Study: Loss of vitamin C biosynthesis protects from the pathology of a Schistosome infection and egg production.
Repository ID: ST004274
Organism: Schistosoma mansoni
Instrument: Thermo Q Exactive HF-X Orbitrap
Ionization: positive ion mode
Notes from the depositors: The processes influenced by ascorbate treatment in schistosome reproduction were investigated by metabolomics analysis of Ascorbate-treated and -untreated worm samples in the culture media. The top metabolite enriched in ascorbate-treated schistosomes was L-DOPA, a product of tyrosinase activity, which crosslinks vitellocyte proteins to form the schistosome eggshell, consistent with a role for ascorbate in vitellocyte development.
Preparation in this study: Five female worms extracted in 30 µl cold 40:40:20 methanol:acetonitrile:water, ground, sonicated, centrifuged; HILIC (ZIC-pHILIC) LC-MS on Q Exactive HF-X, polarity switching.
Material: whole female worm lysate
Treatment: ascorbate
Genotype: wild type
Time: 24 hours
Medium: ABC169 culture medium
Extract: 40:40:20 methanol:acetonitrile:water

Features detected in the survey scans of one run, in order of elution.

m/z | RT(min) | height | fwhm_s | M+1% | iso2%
465.143 | 14.11 | 7.1e4 | 28 | - | -
242.174 | 14.11 | 6.5e4 | 13 | - | -
352.970 | 14.11 | 5.6e4 | 24 | - | -
250.038 | 14.11 | 5.2e4 | 14 | - | -
80.948 | 14.11 | 5.2e4 | 57 | - | -
186.029 | 14.11 | 4.7e4 | 15 | - | -
212.100 | 14.13 | 1.6e5 | 38 | - | -
198.123 | 14.13 | 1.0e5 | 59 | - | -
193.001 | 14.13 | 7.0e4 | 34 | - | -
265.007 | 14.13 | 5.7e4 | 37 | - | -
245.071 | 14.13 | 5.2e4 | 24 | - | -
103.086 | 14.13 | 3.5e4 | 12 | - | -
297.959 | 14.15 | 5.6e4 | 25 | - | -
210.997 | 14.15 | 5.2e4 | 25 | - | -
94.045 | 14.15 | 4.2e4 | 14 | - | -
182.081 | 14.16 | 7.5e4 | 37 | - | -
404.175 | 14.16 | 6.3e4 | 27 | - | -
141.065 | 14.16 | 5.3e4 | 14 | - | -
338.882 | 14.16 | 4.5e4 | 10 | - | -
453.879 | 14.16 | 4.3e4 | 30 | - | -
223.063 | 14.18 | 3.1e5 | 209 | - | -
390.876 | 14.18 | 1.8e5 | 111 | - | -
418.892 | 14.18 | 4.6e4 | 20 | - | -
199.000 | 14.18 | 3.8e4 | 9 | - | -
108.044 | 14.18 | 3.7e4 | 9 | - | -
298.943 | 14.20 | 2.5e5 | 101 | - | -
124.087 | 14.20 | 1.7e5 | 5 | - | -
138.054 | 14.20 | 9.3e4 | 19 | - | -
454.814 | 14.20 | 6.6e4 | 45 | - | -
370.981 | 14.20 | 6.3e4 | 51 | - | -
169.097 | 14.20 | 6.3e4 | 16 | - | -
75.100 | 14.20 | 5.8e4 | 22 | - | -
263.027 | 14.20 | 5.6e4 | 14 | - | -
164.091 | 14.20 | 5.4e4 | 53 | - | -
118.088 | 14.22 | 1.5e5 | 19 | - | -
189.073 | 14.22 | 9.9e4 | 21 | - | -
222.054 | 14.22 | 5.9e4 | 22 | - | -
142.086 | 14.22 | 4.4e4 | 14 | - | -
276.961 | 14.22 | 4.4e4 | 24 | - | -
230.247 | 14.22 | 3.7e4 | 8 | - | -
392.873 | 14.22 | 3.6e4 | 10 | - | -
386.152 | 14.22 | 3.4e4 | 21 | - | -
558.789 | 14.22 | 3.4e4 | 7 | - | -
545.997 | 14.22 | 3.3e4 | 9 | - | -
228.232 | 14.24 | 8.3e4 | 12 | - | -
150.026 | 14.24 | 5.5e4 | 16 | - | -
316.953 | 14.24 | 3.5e4 | 8 | - | -
222.000 | 14.26 | 6.9e5 | 119 | - | -
109.101 | 14.26 | 7.1e4 | 19 | - | -
166.107 | 14.26 | 5.2e4 | 15 | - | -
303.213 | 14.26 | 4.9e4 | 16 | - | -
143.039 | 14.28 | 1.3e5 | 68 | - | -
293.988 | 14.28 | 9.1e4 | 31 | - | -
121.065 | 14.28 | 5.9e4 | 8 | - | -
166.051 | 14.28 | 5.6e4 | 16 | - | -
95.049 | 14.28 | 5.0e4 | 20 | - | -
358.960 | 14.28 | 3.6e4 | 13 | - | -
199.039 | 14.30 | 5.9e4 | 15 | - | -
236.149 | 14.30 | 5.5e4 | 21 | - | -
170.096 | 14.30 | 5.4e4 | 60 | - | -
241.154 | 14.30 | 3.7e4 | 17 | - | -
556.853 | 14.32 | 4.2e4 | 15 | - | -
284.221 | 14.34 | 6.2e4 | 53 | - | -
220.966 | 14.34 | 5.4e4 | 14 | - | -
155.081 | 14.34 | 5.2e4 | 67 | - | -
175.089 | 14.34 | 4.5e4 | 17 | - | -
133.060 | 14.34 | 4.3e4 | 16 | - | -
536.859 | 14.34 | 4.1e4 | 10 | - | -
74.096 | 14.36 | 1.6e6 | 337 | - | -
111.055 | 14.36 | 4.3e5 | 104 | - | -
144.023 | 14.36 | 3.0e5 | 29 | - | -
152.047 | 14.36 | 2.4e5 | 6 | - | -
262.200 | 14.36 | 2.3e5 | 10 | - | -
131.081 | 14.36 | 2.2e5 | 21 | - | -
113.071 | 14.36 | 2.2e5 | 126 | - | -
157.169 | 14.36 | 1.8e5 | 5 | - | -
212.101 | 14.36 | 1.5e5 | 12 | - | -
110.060 | 14.36 | 1.5e5 | 37 | - | -
126.102 | 14.36 | 1.4e5 | 17 | - | -
128.081 | 14.36 | 1.3e5 | 19 | - | -
101.071 | 14.36 | 1.3e5 | 10 | - | -
212.089 | 14.36 | 1.1e5 | 16 | - | -
202.107 | 14.36 | 1.1e5 | 12 | - | -
212.038 | 14.36 | 1.0e5 | 29 | - | -
421.172 | 14.36 | 9.4e4 | 13 | - | -
212.103 | 14.36 | 8.2e4 | 9 | - | -
365.206 | 14.36 | 8.0e4 | 47 | - | -
111.044 | 14.36 | 7.2e4 | 21 | - | -
225.394 | 14.36 | 6.8e4 | 13 | - | -
204.995 | 14.36 | 6.5e4 | 16 | - | -
206.077 | 14.36 | 6.3e4 | 28 | - | -
76.076 | 14.36 | 5.7e4 | 10 | - | -
420.317 | 14.36 | 5.6e4 | 8 | - | -
347.334 | 14.36 | 5.4e4 | 22 | - | -
141.066 | 14.36 | 5.3e4 | 10 | - | -
132.076 | 14.36 | 5.2e4 | 9 | - | -
155.154 | 14.36 | 5.1e4 | 25 | - | -
376.899 | 14.36 | 4.6e4 | 27 | - | -
98.071 | 14.36 | 4.4e4 | 20 | - | -
432.278 | 14.36 | 4.2e4 | 8 | - | -
153.063 | 14.36 | 3.6e4 | 10 | - | -
170.117 | 14.36 | 3.5e4 | 24 | - | -
82.052 | 14.36 | 3.5e4 | 10 | - | -
317.933 | 14.38 | 9.6e4 | 19 | - | -
205.048 | 14.38 | 6.7e4 | 67 | - | -
100.039 | 14.38 | 5.0e4 | 31 | - | -
314.145 | 14.38 | 4.2e4 | 15 | - | -
185.092 | 14.38 | 4.1e4 | 10 | - | -
346.981 | 14.40 | 1.0e5 | 14 | - | -
297.082 | 14.40 | 7.6e4 | 16 | - | -
262.977 | 14.40 | 5.6e4 | 12 | - | -
123.080 | 14.40 | 5.1e4 | 16 | - | -
454.813 | 14.40 | 5.0e4 | 8 | - | -
406.850 | 14.40 | 4.1e4 | 8 | - | -
213.094 | 14.40 | 4.0e4 | 20 | - | -
281.967 | 14.42 | 2.1e5 | 98 | - | -
145.008 | 14.42 | 8.5e4 | 15 | - | -
162.034 | 14.44 | 5.2e5 | 82 | - | -
374.902 | 14.44 | 2.3e5 | 95 | - | -
118.095 | 14.44 | 3.3e4 | 9 | - | -
114.091 | 14.45 | 5.3e5 | 353 | - | -
100.075 | 14.45 | 1.4e5 | 56 | - | -
198.097 | 14.45 | 4.9e4 | 6 | - | -
392.873 | 14.45 | 4.3e4 | 6 | - | -
496.866 | 14.45 | 4.3e4 | 10 | - | -
83.060 | 14.47 | 1.9e6 | 5 | - | -
198.000 | 14.47 | 3.2e5 | 68 | - | -
212.100 | 14.47 | 1.8e5 | 23 | - | -
118.089 | 14.47 | 1.4e5 | 12 | - | -
214.099 | 14.47 | 8.2e4 | 14 | - | -
257.149 | 14.47 | 7.2e4 | 12 | - | -
274.993 | 14.47 | 6.9e4 | 31 | - | -
118.090 | 14.47 | 6.8e4 | 15 | - | -
300.470 | 14.47 | 4.8e4 | 73 | - | -
204.044 | 14.49 | 1.0e6 | 98 | - | -
452.879 | 14.49 | 1.9e5 | 118 | - | -
430.089 | 14.49 | 9.3e4 | 22 | - | -
256.983 | 14.49 | 8.7e4 | 21 | - | -
448.116 | 14.49 | 8.3e4 | 10 | - | -
166.051 | 14.49 | 6.0e4 | 13 | - | -
433.329 | 14.49 | 5.7e4 | 22 | - | -
562.341 | 14.49 | 3.8e4 | 12 | - | -
